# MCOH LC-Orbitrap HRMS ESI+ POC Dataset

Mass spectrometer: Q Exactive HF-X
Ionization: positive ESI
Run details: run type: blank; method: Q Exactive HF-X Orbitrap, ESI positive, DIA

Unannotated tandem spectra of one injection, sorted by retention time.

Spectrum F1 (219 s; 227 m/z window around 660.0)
strong (>30%): 80.9554 85.0353 88.9843 91.0627 96.9253 97.0320 100.1157 112.8960 128.9537 136.0621 152.0571 182.1542 325.1133 599.4032

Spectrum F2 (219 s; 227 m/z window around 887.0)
strong (>30%): 80.9554 96.9253 112.0509 112.8959 114.8932 136.0621 152.0569
medium (5-30%): 82.9525 85.0354 91.0627 97.0320 126.0553 145.0499 156.9546

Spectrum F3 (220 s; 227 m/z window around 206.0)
strong (>30%): 55.0546 55.9348 59.0607 62.9293 69.0337 71.0493 72.9373 82.0727 98.9789 100.1156 111.0443 116.9860 132.9585 150.9691

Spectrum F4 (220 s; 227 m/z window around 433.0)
strong (>30%): 55.0546 59.0607 98.9877 210.1492 228.1599 229.0687 337.2126 395.2158
medium (5-30%): 57.0703 71.0857 100.1157 211.1528 215.0975 355.2232

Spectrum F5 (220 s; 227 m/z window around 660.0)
strong (>30%): 59.0607 80.9554 82.9526 85.0353 88.9843 91.0626 97.0318 100.1157 112.8959 136.0621 152.0570 182.1545 599.4016
medium (5-30%): 325.1134

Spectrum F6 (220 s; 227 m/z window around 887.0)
strong (>30%): 80.9553 91.0627 96.9252 112.8959 114.8932 136.0620 145.0497 152.0569
medium (5-30%): 82.9525 85.0353 97.0321 112.0507 156.9543 167.0557

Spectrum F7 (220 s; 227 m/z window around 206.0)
strong (>30%): 55.0546 55.9348 59.0607 62.9293 69.0337 71.0493 72.9373 82.0727 98.9789 100.1156 111.0443 116.9861 132.9585 150.9691

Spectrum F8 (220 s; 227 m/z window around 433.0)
strong (>30%): 55.0546 59.0607 98.9877 210.1492 228.1599 229.0687 337.2126 395.2158
medium (5-30%): 57.0703 83.0568 91.0595 100.1157 215.0975 355.2232

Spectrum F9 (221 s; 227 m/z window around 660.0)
strong (>30%): 59.0607 80.9554 85.0354 88.9844 91.0627 96.9253 97.0319 100.1157 112.8959 128.9536 136.0621 152.0569 182.1543 599.4014

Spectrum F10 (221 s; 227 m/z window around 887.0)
strong (>30%): 80.9554 82.9526 85.0353 96.9254 112.0508 112.8959 114.8932 127.0391 136.0621 145.0499 152.0570 325.1136
medium (5-30%): 88.9842 97.0319

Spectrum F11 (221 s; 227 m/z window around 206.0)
strong (>30%): 55.0546 55.9348 59.0607 62.9293 69.0337 71.0493 72.9373 82.0727 98.9789 100.1156 111.0443 116.9861 132.9584 150.9691

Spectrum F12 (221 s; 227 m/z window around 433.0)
strong (>30%): 55.0546 59.0607 98.9877 210.1492 228.1599 229.0687 337.2126 395.2159
medium (5-30%): 57.0703 83.0568 100.1157 211.1529 215.0975 355.2232
